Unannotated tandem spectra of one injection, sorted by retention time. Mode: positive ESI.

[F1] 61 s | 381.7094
119.050=13%, 129.102=12%, 136.075=100%, 181.096=21%, 215.140=39%, 239.148=20%, 240.131=25%, 292.128=39%, 380.192=36%, 381.711=25%

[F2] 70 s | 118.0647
117.061=11%, 118.023=5%, 118.065=100%, 118.090=24%, 118.121=6%

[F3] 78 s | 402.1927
148.061=79%, 167.085=25%, 185.088=35%, 203.102=27%, 235.091=100%, 270.179=27%, 314.174=25%, 332.141=95%, 400.241=32%, 402.196=37%

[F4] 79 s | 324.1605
182.038=20%, 183.135=22%, 200.148=28%, 229.156=72%, 230.158=29%, 255.105=34%, 272.137=100%, 279.132=28%, 293.161=17%, 301.158=33%

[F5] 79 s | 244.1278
84.078=11%, 129.101=22%, 142.050=9%, 158.092=11%, 181.045=10%, 199.138=14%, 209.128=9%, 211.146=10%, 226.158=20%, 244.128=100%

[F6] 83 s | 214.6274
86.037=14%, 115.093=24%, 130.050=100%, 157.133=16%, 171.115=15%, 185.126=23%, 185.164=21%, 188.069=17%, 213.072=15%, 213.125=17%

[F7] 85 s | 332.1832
173.096=31%, 187.110=76%, 199.179=49%, 201.087=48%, 215.104=53%, 215.142=39%, 217.120=69%, 227.174=100%, 330.204=78%, 332.185=58%

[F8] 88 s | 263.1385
86.096=6%, 157.131=33%, 158.136=5%, 168.087=5%, 175.086=5%, 185.127=22%, 188.068=5%, 244.164=32%, 245.088=15%, 263.138=100%

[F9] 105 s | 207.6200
84.043=65%, 115.089=60%, 129.064=16%, 130.035=47%, 130.050=100%, 131.052=15%, 143.121=58%, 165.103=15%, 189.059=15%, 206.098=27%

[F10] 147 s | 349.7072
102.053=15%, 120.067=14%, 143.118=97%, 171.113=100%, 183.148=61%, 199.104=26%, 211.144=52%, 217.119=85%, 312.190=60%, 318.167=37%

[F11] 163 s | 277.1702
86.098=100%, 132.094=24%, 134.016=28%, 139.083=24%, 167.077=38%, 183.149=47%, 184.109=24%, 211.144=31%, 229.153=52%, 267.133=43%

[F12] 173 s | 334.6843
183.110=12%, 183.154=12%, 201.121=100%, 212.101=52%, 229.125=33%, 229.154=60%, 230.159=19%, 244.132=12%, 245.107=11%, 326.168=11%

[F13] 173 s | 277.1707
86.098=57%, 132.098=31%, 166.087=45%, 183.113=30%, 200.139=100%, 201.143=34%, 228.133=60%, 229.153=69%, 258.134=26%, 263.128=21%

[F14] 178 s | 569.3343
186.124=21%, 213.085=11%, 214.114=14%, 226.117=15%, 229.155=13%, 230.113=100%, 231.097=26%, 284.123=15%, 328.222=10%, 468.249=9%

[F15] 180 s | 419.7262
116.069=9%, 183.148=13%, 230.112=100%, 231.097=41%, 232.101=10%, 244.121=8%, 245.130=12%, 337.225=12%, 365.214=20%, 399.197=11%

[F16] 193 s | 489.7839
116.072=7%, 173.127=20%, 201.123=8%, 226.117=22%, 229.154=52%, 326.207=100%, 327.209=13%, 340.162=23%, 436.220=7%, 453.248=19%

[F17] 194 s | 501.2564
116.068=10%, 173.127=18%, 183.148=15%, 201.123=10%, 213.084=9%, 215.139=26%, 229.154=7%, 230.114=100%, 231.112=12%, 340.157=12%

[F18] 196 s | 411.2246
116.071=100%, 197.127=14%, 216.143=14%, 229.154=28%, 241.090=12%, 244.127=16%, 251.146=16%, 272.154=18%, 297.183=14%, 310.203=13%

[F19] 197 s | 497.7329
116.070=100%, 117.074=20%, 136.077=23%, 217.116=20%, 230.075=10%, 244.086=9%, 245.127=9%, 261.118=13%, 279.125=12%, 359.119=13%

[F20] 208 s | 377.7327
116.068=28%, 120.083=12%, 183.148=25%, 195.150=16%, 217.134=11%, 225.171=12%, 229.155=100%, 282.195=26%, 290.140=20%, 376.193=14%

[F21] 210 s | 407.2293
104.016=10%, 120.081=9%, 134.046=11%, 165.101=10%, 193.097=63%, 196.956=9%, 215.139=100%, 216.142=17%, 288.097=9%, 389.227=9%

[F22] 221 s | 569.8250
183.150=23%, 199.139=30%, 201.121=24%, 229.152=100%, 230.115=42%, 245.113=93%, 259.126=27%, 326.204=26%, 342.180=30%, 358.194=51%

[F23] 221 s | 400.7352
110.072=14%, 116.070=100%, 129.102=11%, 229.157=24%, 231.165=14%, 275.134=13%, 334.174=11%, 362.179=37%, 363.181=12%, 376.180=13%

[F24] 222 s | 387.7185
86.098=7%, 116.068=10%, 171.160=9%, 215.138=8%, 217.127=8%, 229.154=100%, 230.154=7%, 245.139=11%, 285.123=10%, 302.166=22%

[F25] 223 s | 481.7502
110.068=58%, 116.068=59%, 120.081=88%, 187.107=83%, 197.129=43%, 217.135=47%, 223.109=64%, 229.155=100%, 263.137=82%, 360.179=83%

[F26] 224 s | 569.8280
171.147=18%, 213.160=25%, 229.152=64%, 230.117=18%, 244.129=30%, 245.114=100%, 246.129=19%, 312.227=17%, 358.198=27%, 455.259=26%

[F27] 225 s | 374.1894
106.063=17%, 116.069=20%, 118.058=9%, 174.127=100%, 175.131=12%, 217.132=23%, 231.150=27%, 259.144=49%, 263.137=95%, 279.147=12%

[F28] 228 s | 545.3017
169.132=16%, 197.128=19%, 201.121=22%, 229.151=33%, 296.197=18%, 300.191=22%, 376.216=26%, 383.223=19%, 473.272=100%, 525.303=17%

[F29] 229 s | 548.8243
169.133=13%, 197.128=24%, 217.133=15%, 229.156=12%, 230.115=23%, 279.169=14%, 296.197=24%, 376.219=17%, 473.275=100%, 474.274=21%

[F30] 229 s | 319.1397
120.079=10%, 163.040=14%, 187.112=10%, 226.162=8%, 231.123=38%, 275.112=8%, 277.134=45%, 304.053=11%, 317.207=8%, 319.136=100%

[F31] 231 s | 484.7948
116.070=87%, 132.101=100%, 199.109=54%, 211.147=41%, 229.155=55%, 230.155=40%, 298.178=38%, 397.250=52%, 473.274=65%, 478.298=46%

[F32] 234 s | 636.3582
86.095=52%, 116.073=86%, 166.086=58%, 201.115=35%, 211.142=35%, 217.142=47%, 229.155=100%, 244.128=76%, 326.209=50%, 583.314=37%

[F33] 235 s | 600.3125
116.071=52%, 229.153=74%, 247.117=54%, 275.118=42%, 326.203=71%, 360.187=37%, 360.209=36%, 372.174=39%, 485.253=100%, 600.319=69%

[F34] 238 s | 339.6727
116.044=16%, 116.072=88%, 212.040=14%, 240.047=12%, 258.062=62%, 259.059=15%, 292.134=14%, 325.091=24%, 325.137=100%, 326.148=29%

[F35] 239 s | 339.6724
116.070=100%, 130.049=9%, 183.153=13%, 216.117=9%, 240.052=28%, 257.070=12%, 258.064=26%, 269.075=9%, 325.139=50%, 326.147=27%

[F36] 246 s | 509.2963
116.069=24%, 183.148=9%, 229.154=28%, 281.148=100%, 282.146=14%, 283.111=9%, 366.233=13%, 394.231=90%, 395.235=14%, 509.297=26%

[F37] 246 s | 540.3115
169.131=72%, 195.110=52%, 229.155=56%, 245.131=76%, 279.170=54%, 342.180=85%, 381.214=79%, 409.207=63%, 473.273=100%, 508.272=77%

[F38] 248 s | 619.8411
120.080=39%, 186.124=100%, 223.105=76%, 229.154=67%, 244.125=65%, 272.121=47%, 299.211=41%, 341.148=51%, 370.176=57%, 619.842=40%

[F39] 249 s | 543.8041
116.035=18%, 116.069=100%, 183.143=17%, 207.112=15%, 229.153=32%, 230.126=16%, 326.205=26%, 332.154=15%, 342.177=15%, 471.244=15%

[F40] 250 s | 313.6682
116.071=66%, 178.056=8%, 188.044=12%, 200.161=16%, 206.054=25%, 273.133=100%, 274.135=30%, 295.226=12%, 301.131=20%, 302.129=14%

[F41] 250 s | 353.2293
225.150=17%, 235.146=11%, 239.172=15%, 251.117=11%, 289.189=11%, 335.118=8%, 347.066=11%, 351.189=9%, 351.215=13%, 353.228=100%

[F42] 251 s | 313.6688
116.069=64%, 135.005=15%, 200.137=31%, 200.164=37%, 206.055=35%, 208.069=16%, 273.132=100%, 274.132=24%, 301.094=16%, 301.121=35%

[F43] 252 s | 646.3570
229.147=19%, 230.113=11%, 259.183=24%, 263.137=27%, 264.147=9%, 360.193=100%, 361.192=32%, 362.198=12%, 532.271=8%, 646.361=34%

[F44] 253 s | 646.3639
229.153=41%, 245.120=16%, 259.184=13%, 263.138=16%, 302.134=11%, 360.153=18%, 360.194=100%, 361.192=27%, 644.021=12%, 646.357=31%

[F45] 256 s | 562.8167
193.096=42%, 199.112=14%, 221.092=31%, 229.150=13%, 230.112=100%, 245.126=16%, 344.175=18%, 360.196=14%, 446.205=11%, 468.247=13%

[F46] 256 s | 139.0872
93.073=4%, 109.080=11%, 120.042=15%, 121.023=10%, 121.076=17%, 139.083=100%

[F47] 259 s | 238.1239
105.032=7%, 109.096=5%, 113.058=6%, 115.069=8%, 163.074=17%, 176.104=5%, 178.059=6%, 197.118=5%, 205.090=7%, 238.123=100%

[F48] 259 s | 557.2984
160.110=7%, 217.131=6%, 229.153=5%, 244.125=6%, 245.110=100%, 246.118=18%, 342.182=12%, 356.147=7%, 360.190=15%, 361.185=5%

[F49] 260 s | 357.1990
179.061=18%, 183.153=14%, 215.140=16%, 229.154=96%, 230.156=16%, 247.120=100%, 248.121=19%, 259.143=17%, 275.111=62%, 283.150=17%

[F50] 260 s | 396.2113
95.083=10%, 211.143=16%, 229.156=100%, 230.159=15%, 240.057=13%, 258.062=16%, 294.120=14%, 325.131=34%, 326.140=15%, 353.138=22%

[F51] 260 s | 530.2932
155.081=33%, 169.121=30%, 207.119=27%, 229.159=100%, 230.156=36%, 267.137=49%, 299.119=30%, 366.208=34%, 527.249=32%, 530.300=70%

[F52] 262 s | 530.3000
116.072=17%, 154.090=12%, 155.083=11%, 188.043=11%, 200.071=28%, 229.151=100%, 230.154=10%, 273.138=15%, 299.139=31%, 509.541=11%

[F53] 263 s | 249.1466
191.096=6%, 207.101=5%, 228.024=5%, 249.146=100%

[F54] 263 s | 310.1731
111.068=27%, 116.066=26%, 192.080=32%, 227.048=21%, 245.131=33%, 246.125=22%, 264.175=100%, 291.188=29%, 304.027=31%, 310.176=84%

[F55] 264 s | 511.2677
116.068=51%, 185.159=40%, 229.153=72%, 244.130=30%, 245.117=100%, 246.109=37%, 257.128=33%, 342.174=50%, 423.242=35%, 504.165=30%

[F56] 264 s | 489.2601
160.114=14%, 225.117=15%, 229.156=100%, 235.142=14%, 245.117=15%, 286.170=18%, 323.176=16%, 351.166=17%, 383.217=17%, 448.220=17%

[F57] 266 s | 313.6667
116.073=100%, 200.161=15%, 205.072=17%, 206.062=22%, 211.154=16%, 231.123=21%, 273.132=71%, 274.140=13%, 289.122=13%, 301.129=61%

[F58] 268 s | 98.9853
98.061=19%, 98.985=100%

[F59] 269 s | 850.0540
183.148=37%, 229.157=38%, 230.115=32%, 231.125=51%, 245.106=40%, 360.099=34%, 807.978=100%, 808.937=32%, 809.010=80%, 809.991=29%

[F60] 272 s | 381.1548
105.034=17%, 178.049=8%, 198.136=8%, 229.117=10%, 229.150=13%, 251.141=9%, 273.129=20%, 274.142=8%, 301.123=8%, 381.154=100%

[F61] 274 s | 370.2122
178.060=16%, 188.013=9%, 188.049=13%, 206.053=13%, 229.153=100%, 273.131=69%, 273.242=8%, 274.136=12%, 301.132=71%, 351.211=10%

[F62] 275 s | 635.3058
262.117=9%, 283.101=8%, 345.135=9%, 357.183=100%, 358.186=21%, 376.195=12%, 385.194=11%, 520.245=35%, 521.274=10%, 635.311=32%

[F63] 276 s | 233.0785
215.131=16%, 233.078=100%

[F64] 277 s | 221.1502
93.069=11%, 105.769=3%, 199.805=3%, 221.151=100%

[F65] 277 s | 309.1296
84.078=6%, 116.074=10%, 197.114=13%, 201.059=9%, 212.138=10%, 265.184=8%, 274.885=7%, 290.196=8%, 307.144=9%, 309.133=100%

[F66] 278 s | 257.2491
115.078=51%, 173.155=51%, 189.018=35%, 197.123=100%, 198.133=75%, 223.081=46%, 240.270=66%, 241.132=80%

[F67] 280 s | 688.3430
211.145=69%, 268.070=20%, 326.205=100%, 335.151=57%, 336.153=18%, 363.147=34%, 460.203=28%, 461.188=15%, 573.297=24%, 574.285=16%

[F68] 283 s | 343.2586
112.058=17%, 112.075=64%, 129.104=30%, 175.109=100%, 198.146=14%, 223.160=15%, 305.171=14%, 325.222=22%, 325.243=15%, 343.264=65%

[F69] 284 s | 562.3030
118.088=35%, 200.110=46%, 227.103=100%, 245.115=46%, 247.132=36%, 295.161=88%, 326.170=38%, 342.181=34%, 344.173=45%, 406.198=35%

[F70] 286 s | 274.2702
176.987=28%, 197.183=56%, 212.870=16%, 221.156=25%, 233.122=19%, 256.269=17%, 274.269=100%

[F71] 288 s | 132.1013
132.102=100%

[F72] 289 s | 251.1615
116.078=9%, 149.057=10%, 229.030=12%, 243.073=13%, 251.158=100%

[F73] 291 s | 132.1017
86.096=70%, 114.042=7%, 132.098=100%

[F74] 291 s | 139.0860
98.985=27%, 121.040=14%, 121.072=29%, 139.083=100%

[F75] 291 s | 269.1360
155.103=8%, 175.131=5%, 193.026=2%, 211.135=5%, 221.167=5%, 223.134=9%, 229.222=4%, 251.210=5%, 253.149=6%, 269.134=100%

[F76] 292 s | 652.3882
204.098=100%, 213.121=33%, 229.157=53%, 230.154=34%, 258.144=48%, 268.108=52%, 296.102=51%, 368.192=32%, 499.295=57%, 645.389=61%

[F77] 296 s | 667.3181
167.060=4%, 195.059=4%, 264.110=48%, 265.113=4%, 292.107=100%, 293.111=18%, 294.115=3%

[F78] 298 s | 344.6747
86.099=15%, 116.070=100%, 240.071=15%, 250.060=17%, 265.097=13%, 267.080=15%, 268.040=19%, 268.072=46%, 335.150=94%, 336.148=14%

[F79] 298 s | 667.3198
185.070=11%, 198.122=7%, 229.149=6%, 264.112=55%, 265.113=23%, 292.107=100%, 293.052=7%, 293.110=11%, 309.225=7%, 439.184=9%

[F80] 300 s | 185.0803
97.015=100%, 140.019=76%, 163.112=64%, 178.936=73%

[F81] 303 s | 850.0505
198.080=20%, 232.090=22%, 261.123=23%, 439.153=17%, 655.266=17%, 748.512=22%, 807.817=24%, 807.999=100%, 809.005=19%, 810.060=22%

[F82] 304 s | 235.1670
155.981=6%, 166.087=5%, 194.967=4%, 235.166=100%

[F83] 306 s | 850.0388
226.115=29%, 228.915=25%, 304.115=33%, 395.130=27%, 500.886=29%, 659.230=29%, 675.951=30%, 808.000=100%, 809.018=25%, 850.050=57%

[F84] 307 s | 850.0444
214.147=15%, 308.144=14%, 446.192=16%, 451.132=13%, 455.847=14%, 671.299=13%, 805.747=16%, 807.879=18%, 807.955=25%, 808.001=100%

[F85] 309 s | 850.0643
170.088=22%, 183.140=29%, 226.155=24%, 239.062=28%, 308.173=22%, 329.973=22%, 387.197=25%, 448.117=22%, 675.974=36%, 807.997=100%

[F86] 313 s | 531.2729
111.044=6%, 118.088=6%, 119.086=100%, 120.089=9%, 133.064=13%, 263.126=15%, 307.108=7%, 397.200=9%, 415.204=6%, 531.272=24%

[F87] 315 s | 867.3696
235.122=11%, 245.086=12%, 438.199=11%, 453.165=100%, 454.167=14%, 547.002=10%, 607.898=11%, 611.204=15%, 828.511=10%, 865.360=11%

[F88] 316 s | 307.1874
120.041=9%, 187.145=12%, 291.188=10%, 307.184=100%

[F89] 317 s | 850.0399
186.893=21%, 359.962=21%, 369.167=18%, 376.213=18%, 408.895=14%, 431.947=16%, 805.102=15%, 808.019=100%, 808.974=17%, 850.046=32%

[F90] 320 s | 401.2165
192.032=17%, 207.058=23%, 217.132=17%, 229.153=100%, 231.128=18%, 268.064=23%, 335.160=17%, 353.124=19%, 363.144=18%, 383.176=17%

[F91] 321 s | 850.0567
195.090=15%, 311.092=16%, 319.905=17%, 327.979=24%, 395.184=17%, 505.081=17%, 675.958=23%, 807.865=17%, 807.994=100%, 809.006=36%

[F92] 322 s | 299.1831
116.075=13%, 133.097=9%, 175.004=9%, 217.193=9%, 240.923=18%, 257.238=17%, 261.218=12%, 297.134=12%, 297.244=9%, 299.186=100%

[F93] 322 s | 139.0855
139.086=100%

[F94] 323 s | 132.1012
86.095=28%, 132.101=100%

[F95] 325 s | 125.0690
124.037=15%, 124.088=100%, 125.055=23%, 125.075=49%

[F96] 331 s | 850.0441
173.155=14%, 227.939=21%, 319.862=14%, 339.080=13%, 436.940=15%, 675.973=16%, 676.008=15%, 695.957=24%, 808.014=100%, 850.043=30%

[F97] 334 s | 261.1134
137.078=17%, 147.040=18%, 259.133=10%, 261.116=100%

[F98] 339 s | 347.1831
139.086=25%, 175.100=100%, 190.961=86%, 220.111=55%, 305.117=65%, 310.976=82%, 325.091=90%

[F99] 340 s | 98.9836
98.067=20%, 98.985=100%

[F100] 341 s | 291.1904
164.924=38%, 166.090=37%, 173.132=37%, 201.164=41%, 204.106=36%, 207.051=41%, 233.138=39%, 233.152=48%, 249.185=100%, 250.190=80%

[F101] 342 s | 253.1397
110.070=12%, 153.128=18%, 165.054=8%, 185.155=10%, 197.009=15%, 212.998=10%, 213.012=12%, 214.090=9%, 231.956=12%, 253.140=100%

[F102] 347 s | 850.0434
254.967=26%, 297.969=21%, 423.177=24%, 583.960=40%, 602.080=21%, 807.916=26%, 807.967=59%, 808.004=100%, 809.000=38%, 850.035=24%

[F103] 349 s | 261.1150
101.921=17%, 184.103=73%, 184.144=69%, 219.095=77%, 220.068=81%, 234.117=76%, 239.035=100%

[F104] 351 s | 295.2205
221.117=8%, 270.993=7%, 276.230=9%, 279.193=11%, 284.059=15%, 293.210=100%

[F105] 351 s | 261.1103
136.068=98%, 259.124=56%, 261.114=100%

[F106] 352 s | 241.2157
95.082=96%, 121.090=73%, 121.104=56%, 135.126=100%, 181.035=64%, 181.164=83%, 182.049=51%, 185.051=44%, 205.197=55%, 225.116=44%

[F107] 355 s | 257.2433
95.088=40%, 96.087=41%, 197.103=16%, 197.131=61%, 198.134=28%, 220.191=41%, 230.251=100%, 240.235=29%

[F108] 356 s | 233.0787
161.098=100%, 179.112=88%

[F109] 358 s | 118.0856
117.952=14%, 118.084=100%

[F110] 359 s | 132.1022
121.968=11%, 132.102=100%

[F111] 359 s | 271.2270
97.100=86%, 111.118=42%, 157.109=100%, 217.208=72%, 225.184=46%, 225.225=37%, 235.210=45%, 253.212=34%

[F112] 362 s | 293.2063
137.070=3%, 191.083=9%, 233.121=5%, 244.047=6%, 246.047=8%, 247.240=3%, 274.226=5%, 291.194=4%, 293.203=100%

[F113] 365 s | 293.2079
161.081=21%, 187.139=13%, 203.102=10%, 293.205=100%

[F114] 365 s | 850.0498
226.112=24%, 229.170=26%, 230.104=21%, 245.931=25%, 446.832=23%, 591.941=21%, 675.991=29%, 808.014=100%, 808.984=45%, 850.038=23%

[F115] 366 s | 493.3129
100.947=16%, 158.130=21%, 200.107=15%, 219.103=33%, 229.123=15%, 244.088=18%, 299.144=16%, 324.229=20%, 367.235=15%, 493.311=100%

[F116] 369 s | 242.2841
197.128=4%, 205.203=8%, 225.073=5%, 242.287=100%

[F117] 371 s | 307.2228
97.065=18%, 136.059=8%, 247.129=17%, 260.150=11%, 283.019=16%, 284.984=4%, 285.074=11%, 290.149=9%, 307.219=100%

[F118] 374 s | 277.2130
176.983=3%, 221.117=6%, 222.121=3%, 266.094=7%, 268.878=4%, 275.089=2%, 277.215=100%

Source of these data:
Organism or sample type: Staphylococcus epidermidis
MS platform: maXis
Study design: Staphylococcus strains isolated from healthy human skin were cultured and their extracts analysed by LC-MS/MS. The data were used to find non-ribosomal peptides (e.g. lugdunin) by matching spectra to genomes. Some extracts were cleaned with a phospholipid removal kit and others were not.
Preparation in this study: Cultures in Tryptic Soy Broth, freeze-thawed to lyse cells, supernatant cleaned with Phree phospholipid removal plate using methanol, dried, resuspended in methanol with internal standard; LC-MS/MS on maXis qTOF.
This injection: medium: Tryptic Soy Broth; extract: methanol; material: bacterial culture supernatant extract; setting: healthy human skin isolate
Dataset: Staphylococcus healthy skin isolates
